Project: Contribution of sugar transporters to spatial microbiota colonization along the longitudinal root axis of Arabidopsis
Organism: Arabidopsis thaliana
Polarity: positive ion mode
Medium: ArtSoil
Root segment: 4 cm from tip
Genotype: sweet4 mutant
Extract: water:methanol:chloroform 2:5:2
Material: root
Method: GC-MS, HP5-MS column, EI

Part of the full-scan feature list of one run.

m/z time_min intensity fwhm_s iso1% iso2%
151.0 16.92 2.0e3 6 - -
159.0 16.92 1.6e3 3 - -
161.0 16.92 1.3e3 2 - -
339.3 16.93 8.9e3 2 28 -
337.1 16.96 1.6e3 2 - -
217.1 16.97 5.7e3 2 - -
364.1 16.97 2.4e3 2 - -
262.1 16.97 2.3e3 2 - -
189.0 16.97 2.0e3 2 - -
305.1 16.97 1.9e3 2 - -
394.1 16.97 1.8e3 1 - -
221.0 16.97 1.6e3 4 - -
365.1 16.97 1.4e3 1 - -
372.2 16.99 3.7e3 2 34 15
171.0 16.99 2.1e3 2 - -
94.0 17.05 1.7e3 2 - -
219.0 17.05 1.6e3 6 - -
102.0 17.05 1.3e3 2 - -
85.1 17.05 1.2e4 2 - -
72.1 17.05 1.2e4 2 - -
241.1 17.05 1.1e4 2 - -
105.0 17.05 1.1e4 2 - -
215.1 17.05 1.1e4 2 24 -
89.0 17.05 1.0e4 2 - -
61.0 17.05 1.0e4 2 8 8
99.0 17.05 9.6e3 2 - -
70.1 17.05 8.7e3 2 - -
112.1 17.05 8.5e3 2 - -
93.0 17.05 6.6e3 2 - -
121.1 17.05 6.4e3 2 - -
355.3 17.05 6.1e3 2 - -
125.1 17.05 5.9e3 2 - -
96.0 17.05 5.9e3 2 - -
285.2 17.05 5.4e3 2 31 -
157.0 17.05 5.1e3 2 - -
213.1 17.05 5.0e3 2 23 -
123.1 17.05 4.6e3 2 - -
68.1 17.05 4.3e3 2 - -
126.0 17.05 3.9e3 4 - -
210.2 17.05 3.3e3 2 - -
110.1 17.05 3.0e3 2 - -
153.1 17.05 2.9e3 2 - -
189.0 17.05 2.8e3 2 - -
237.2 17.05 2.1e3 2 - -
141.0 17.05 2.0e3 2 - -
284.1 17.05 1.6e3 2 - -
151.0 17.05 1.6e3 5 - -
238.2 17.05 1.4e3 1 - -
158.0 17.05 1.4e3 2 - -
109.1 17.06 1.1e4 2 - -
327.3 17.06 8.9e3 2 34 10
188.1 17.06 8.8e3 2 - -
135.1 17.06 8.8e3 2 13 23
255.1 17.06 8.6e3 2 - -
229.1 17.06 7.4e3 2 - -
199.1 17.06 7.2e3 1 22 -
173.1 17.06 6.6e3 2 - -
311.2 17.06 6.5e3 2 26 -
154.1 17.06 5.8e3 2 - -
244.1 17.06 5.5e3 2 - -
101.0 17.06 5.2e3 2 - -
174.1 17.06 5.0e3 2 - -
82.1 17.06 4.9e3 2 - -
115.0 17.06 4.9e3 2 - -
107.0 17.06 4.9e3 2 - -
269.1 17.06 4.7e3 2 - -
283.2 17.06 4.5e3 2 - -
339.3 17.06 4.0e3 2 - -
87.0 17.06 3.8e3 2 - -
91.0 17.06 3.7e3 2 - -
86.1 17.06 3.6e3 2 - -
113.0 17.06 3.6e3 2 - -
139.1 17.06 3.6e3 2 - -
168.1 17.06 3.4e3 1 - -
140.1 17.06 2.4e3 2 - -
167.1 17.06 2.4e3 2 - -
90.0 17.06 2.2e3 2 - -
209.0 17.06 2.2e3 6 - -
88.0 17.06 2.1e3 2 - -
163.0 17.06 2.1e3 2 - -
266.2 17.06 2.0e3 1 - -
100.0 17.06 2.0e3 2 - -
224.2 17.06 1.9e3 2 - -
106.0 17.06 1.9e3 3 - -
325.2 17.06 1.8e3 2 33 -
138.1 17.06 1.5e3 1 - -
124.0 17.06 1.4e3 2 - -
223.2 17.06 5.0e3 2 - -
175.0 17.07 1.9e3 2 - -
291.0 17.08 1.4e3 3 - -
345.1 17.09 3.5e3 2 - -
239.9 17.09 1.4e3 2 - -
191.1 17.09 8.9e3 2 23 21
204.1 17.09 4.6e3 3 - -
317.1 17.09 4.5e3 2 - -
239.0 17.09 3.7e3 2 - -
394.1 17.09 3.0e3 2 43 -
181.0 17.09 2.6e3 4 - -
370.1 17.09 2.6e3 2 - -
407.1 17.09 2.5e3 2 - -
256.0 17.09 2.0e3 2 - -
389.1 17.09 1.8e3 2 32 -
432.2 17.09 1.8e3 2 - -
589.2 17.09 1.7e3 2 36 -
231.0 17.09 1.5e3 3 - -
367.0 17.09 1.3e3 2 36 -
217.1 17.10 6.6e3 5 - -
398.1 17.10 5.4e3 2 34 21
422.1 17.10 5.3e3 2 - -
369.1 17.10 4.7e3 2 - -
318.1 17.10 4.4e3 2 - -
270.1 17.10 4.2e3 2 - -
305.1 17.10 3.5e3 2 - -
423.1 17.10 2.7e3 2 44 16
225.0 17.10 2.5e3 2 - -
387.1 17.10 2.3e3 2 34 -
433.2 17.10 2.1e3 2 47 26
497.1 17.10 2.1e3 2 36 24
205.0 17.10 2.1e3 5 - -
308.0 17.10 2.0e3 2 34 -
245.1 17.10 2.0e3 5 - -
306.1 17.10 1.7e3 2 - -
383.0 17.10 1.5e3 2 35 25
226.0 17.10 1.4e3 3 - -
587.3 17.10 5.1e3 2 43 -
230.0 17.10 3.8e3 3 - -
169.0 17.10 2.9e3 2 - -
373.0 17.10 2.3e3 2 - -
142.0 17.10 2.1e3 3 - -
331.1 17.10 1.6e3 6 - -
319.1 17.10 1.6e3 2 - -
158.0 17.12 1.4e3 2 - -
115.0 17.12 3.9e3 2 - -
155.0 17.12 3.2e3 3 - -
157.0 17.12 2.7e3 2 - -
216.0 17.12 2.4e3 2 - -
346.1 17.12 1.8e3 3 - -
197.0 17.12 1.7e3 3 - -
139.0 17.12 1.3e3 3 - -
183.0 17.12 8.5e3 1 - -
128.0 17.12 8.0e3 2 - -
325.1 17.12 8.0e3 2 33 -
100.0 17.12 4.1e3 2 - -
218.0 17.12 3.3e3 4 - -
210.1 17.12 2.7e3 1 - -
259.1 17.12 2.5e3 2 - -
154.0 17.12 2.5e3 2 - -
297.1 17.12 2.5e3 2 - -
516.2 17.12 2.4e3 1 44 -
324.1 17.12 2.3e3 2 - -
274.1 17.12 2.1e3 2 - -
184.0 17.12 2.0e3 2 - -
253.0 17.12 2.0e3 3 - -
140.0 17.12 1.6e3 1 - -
188.0 17.12 1.6e3 2 - -
114.0 17.12 1.5e3 2 - -
232.0 17.12 1.5e3 2 - -
426.2 17.13 2.0e3 1 35 -
488.2 17.13 1.8e3 2 - -
179.0 17.13 2.4e3 2 - -
189.0 17.19 1.9e3 2 - -
103.0 17.20 8.8e3 2 12 -
335.1 17.20 3.0e3 2 - -
364.1 17.20 1.5e3 2 - -
235.0 17.20 1.3e3 2 - -
334.1 17.20 5.9e3 2 - -
172.1 17.20 3.3e3 2 - -
394.1 17.20 2.4e3 2 - -
305.0 17.20 2.3e3 2 - -
393.1 17.20 1.8e3 2 - -
173.0 17.20 1.4e3 2 - -
339.0 17.29 1.9e3 2 - -
295.1 17.29 1.0e4 2 29 22
267.0 17.29 6.3e3 2 29 21
326.9 17.29 4.5e3 2 32 26
503.2 17.29 4.4e3 2 50 -
369.1 17.29 3.6e3 2 40 -
265.0 17.29 3.5e3 2 - -
325.0 17.29 3.4e3 2 32 -
191.0 17.29 3.1e3 3 - -
279.0 17.29 2.1e3 2 - -
402.9 17.29 2.0e3 2 41 23
460.9 17.29 2.0e3 2 42 27
417.0 17.29 1.7e3 2 38 -
413.0 17.29 1.5e3 1 - -
401.0 17.29 6.6e3 2 32 -
415.1 17.29 5.4e3 2 - -
205.0 17.29 3.2e3 2 - -
416.0 17.29 2.6e3 2 - -
399.0 17.29 2.2e3 2 - -
489.0 17.29 2.1e3 2 45 -
505.1 17.29 2.0e3 2 27 22
475.0 17.29 1.8e3 2 44 -
535.0 17.29 1.7e3 2 54 -
192.9 17.29 1.5e3 3 - -
248.9 17.29 1.5e3 2 - -
458.9 17.29 1.4e3 2 - -
145.0 17.30 1.8e3 3 - -
284.1 17.33 4.4e3 2 25 -
70.0 17.33 2.2e3 3 - -
152.1 17.33 1.8e3 2 - -
123.0 17.33 1.3e3 2 - -
361.1 17.37 2.0e3 2 39 -
331.1 17.37 1.5e3 3 - -
218.1 17.38 8.7e3 2 24 10
205.0 17.39 1.4e3 2 - -
117.0 17.39 7.9e3 2 - -
118.0 17.39 1.4e3 2 - -
116.0 17.39 4.0e3 2 - -
161.1 17.39 1.8e3 2 - -
203.0 17.56 3.2e3 2 - -
98.0 17.58 1.9e3 2 - -
165.0 17.62 2.5e3 2 21 -
85.0 17.62 2.4e3 3 - -
319.1 17.62 2.0e3 3 - -
205.0 17.62 2.0e3 3 - -
290.1 17.63 4.1e3 3 32 -
221.1 17.69 3.3e3 2 - -
295.0 17.70 1.6e3 2 25 -
355.2 17.79 1.4e3 2 - -
204.0 17.80 3.6e3 2 - -
203.0 17.82 1.7e3 3 - -
217.1 17.82 6.6e3 3 - -
315.1 17.82 9.2e3 2 28 15
299.0 17.83 6.0e3 2 29 17
218.0 17.83 2.0e3 3 - -
247.0 17.83 1.5e3 2 - -
387.1 17.84 2.6e3 2 - -
357.1 17.84 1.7e3 2 - -
265.0 17.85 1.6e3 2 - -
331.1 17.91 2.3e3 2 - -
116.0 17.91 1.8e3 2 - -
189.0 17.91 1.5e3 2 - -
317.0 17.91 1.4e3 2 - -
283.0 17.91 1.3e3 3 - -
217.1 17.91 9.1e3 2 26 15
160.0 17.91 6.0e3 2 - -
157.0 17.91 3.9e3 2 - -
204.1 17.91 3.3e3 2 - -
161.0 17.91 2.7e3 2 - -
130.0 17.91 2.3e3 2 - -
105.0 17.91 1.6e3 6 - -
192.9 17.91 1.6e3 2 - -
230.0 17.91 1.5e3 2 - -
186.0 17.91 1.3e3 2 - -
315.1 17.92 6.4e3 2 - -
357.1 17.92 5.8e3 2 37 18
129.0 17.92 5.8e3 2 - -
191.0 17.92 4.6e3 2 20 -
471.2 17.92 2.8e3 2 34 27
314.0 17.92 2.7e3 2 - -
316.1 17.92 2.6e3 2 - -
210.9 17.92 1.6e3 2 - -
89.0 17.92 1.6e3 2 - -
203.0 17.92 1.6e3 2 - -
231.0 17.92 1.5e3 2 - -
205.0 17.92 1.5e3 3 - -
247.1 17.92 8.1e3 2 18 14
101.0 17.92 2.3e3 2 - -
134.0 17.92 1.3e3 17 - -
116.0 18.00 1.9e3 3 - -
67.0 18.01 1.6e3 92 - -
83.0 18.01 1.5e3 2 - -
285.2 18.02 3.0e3 2 22 -
267.1 18.02 1.7e3 3 - -
205.0 18.02 1.8e3 3 - -
417.1 18.02 1.6e3 2 45 18
299.0 18.05 5.3e3 2 28 18
387.1 18.05 3.9e3 2 38 25
247.1 18.05 1.9e3 2 27 -
315.0 18.05 2.1e3 3 - -
357.1 18.06 1.3e3 2 - -
129.0 18.10 3.7e3 2 - -
219.0 18.17 1.5e3 2 - -
217.1 18.18 6.4e3 2 - -
204.1 18.18 5.1e3 2 - -
292.1 18.18 1.6e3 2 - -
305.0 18.18 1.4e3 2 - -
239.1 18.21 4.2e3 2 - -
87.0 18.23 1.7e3 5 - -
433.1 18.24 2.2e3 2 35 15
489.1 18.24 1.8e3 2 44 -
206.0 18.24 1.5e3 3 - -
266.0 18.24 1.4e3 2 - -
267.0 18.24 6.9e3 2 30 18
415.0 18.24 6.7e3 1 39 29
326.9 18.24 5.2e3 2 25 25
369.1 18.24 5.1e3 2 37 30
265.0 18.24 3.9e3 2 - -
475.0 18.24 2.5e3 2 41 27
339.0 18.24 2.3e3 2 31 -
460.9 18.24 2.0e3 2 - -
145.0 18.24 2.0e3 2 - -
461.9 18.24 1.5e3 1 49 -
248.9 18.24 1.3e3 2 - -
505.2 18.24 6.8e3 2 39 17
208.0 18.24 5.5e3 3 - -
401.0 18.24 5.5e3 2 40 23
324.9 18.24 3.8e3 2 33 -
279.0 18.24 2.5e3 2 - -
399.0 18.24 2.3e3 2 44 -
332.1 18.24 1.6e3 2 - -
189.0 18.24 1.4e3 2 - -
534.9 18.24 1.4e3 1 43 -
191.0 18.25 8.2e3 2 21 22
205.1 18.25 4.9e3 2 - -
331.1 18.25 3.9e3 2 - -
209.0 18.25 3.6e3 3 17 -
262.1 18.25 2.2e3 2 - -
305.1 18.25 2.2e3 2 33 -
259.1 18.25 2.2e3 2 25 -
217.1 18.25 9.0e3 3 26 15
319.1 18.25 2.8e3 2 30 14
307.1 18.25 2.6e3 2 - -
204.1 18.25 3.1e3 4 - -
421.1 18.25 1.7e3 2 - -
67.0 18.31 1.3e3 1 - -
117.0 18.37 4.2e3 2 - -
369.3 18.37 3.3e3 2 37 11
132.0 18.37 2.7e3 2 - -
145.0 18.37 1.8e3 2 - -
218.0 18.38 2.2e3 2 - -
205.0 18.42 1.4e3 2 - -
197.0 18.53 1.3e3 2 - -
318.1 18.56 7.7e3 2 30 20
315.1 18.56 5.6e3 2 31 18
299.0 18.56 4.9e3 2 27 18
387.1 18.56 2.7e3 2 - -
389.0 18.56 1.4e3 2 - -
129.0 18.58 3.0e3 3 - -
221.0 18.63 3.0e3 2 - -
295.0 18.64 1.7e3 2 30 -
218.0 18.67 1.7e3 2 - -
129.0 18.72 3.5e3 2 - -
201.0 18.72 1.7e3 2 - -
318.1 18.77 2.1e3 11 - -
430.2 18.77 3.0e3 2 36 23
245.0 18.77 1.4e3 2 - -
205.0 18.78 2.3e3 2 - -
520.3 18.78 1.8e3 1 54 21
360.1 18.78 2.8e3 2 - -
165.1 18.89 4.0e3 2 20 9
361.1 18.95 2.6e3 2 26 23
129.0 19.01 2.4e3 4 - -
130.0 19.01 2.3e3 3 - -
169.0 19.02 2.0e3 2 - -
156.0 19.02 1.4e3 2 - -
366.1 19.03 1.9e3 2 - -
245.1 19.03 2.1e3 3 - -
231.1 19.03 1.7e3 3 - -
217.1 19.04 8.3e3 3 24 16
363.2 19.04 3.3e3 2 29 21
273.1 19.04 4.1e3 1 24 10
319.1 19.04 2.3e3 2 - -
157.0 19.04 1.7e3 2 - -
383.3 19.04 1.3e3 2 32 -
189.0 19.04 1.3e3 3 - -
117.0 19.06 6.6e3 3 15 -
101.0 19.06 1.3e3 5 - -
116.0 19.07 2.4e3 2 - -
161.0 19.07 1.6e3 2 - -
361.2 19.10 6.4e3 2 34 24
169.0 19.10 1.8e3 2 - -
172.1 19.11 3.3e3 2 - -
243.0 19.11 1.9e3 2 - -
271.0 19.11 1.7e3 2 - -
200.0 19.11 1.4e3 2 - -
83.9 19.11 1.3e3 2 - -
331.0 19.11 1.3e3 3 - -
319.0 19.11 1.3e3 2 34 -
327.0 19.13 5.5e3 2 33 25
279.0 19.13 2.8e3 2 - -
219.0 19.13 1.4e3 4 - -
133.9 19.13 1.3e3 6 - -
267.0 19.13 7.4e3 2 30 28
415.0 19.13 6.9e3 2 39 -
369.1 19.13 6.4e3 2 - -
401.0 19.13 5.9e3 2 41 26
342.0 19.13 5.6e3 2 - -
209.0 19.13 4.0e3 3 23 13
265.0 19.13 3.9e3 2 29 -
205.0 19.13 3.8e3 3 - -
370.1 19.13 2.8e3 2 - -
339.0 19.13 2.6e3 2 35 -
399.0 19.13 2.6e3 2 - -
475.0 19.13 2.0e3 2 47 -
371.0 19.13 1.9e3 2 26 17
431.1 19.13 9.5e3 2 34 15
505.1 19.13 5.2e3 2 42 13
324.9 19.13 4.0e3 2 - -
343.0 19.13 3.1e3 2 36 17
489.1 19.13 2.3e3 2 51 -
417.0 19.13 2.2e3 2 30 15
145.0 19.13 2.1e3 2 - -
461.0 19.13 2.1e3 2 43 -
577.2 19.13 2.0e3 2 54 -
193.0 19.13 1.9e3 3 - -
400.0 19.13 1.6e3 2 - -
248.9 19.13 1.3e3 3 - -
250.9 19.13 1.3e3 2 - -
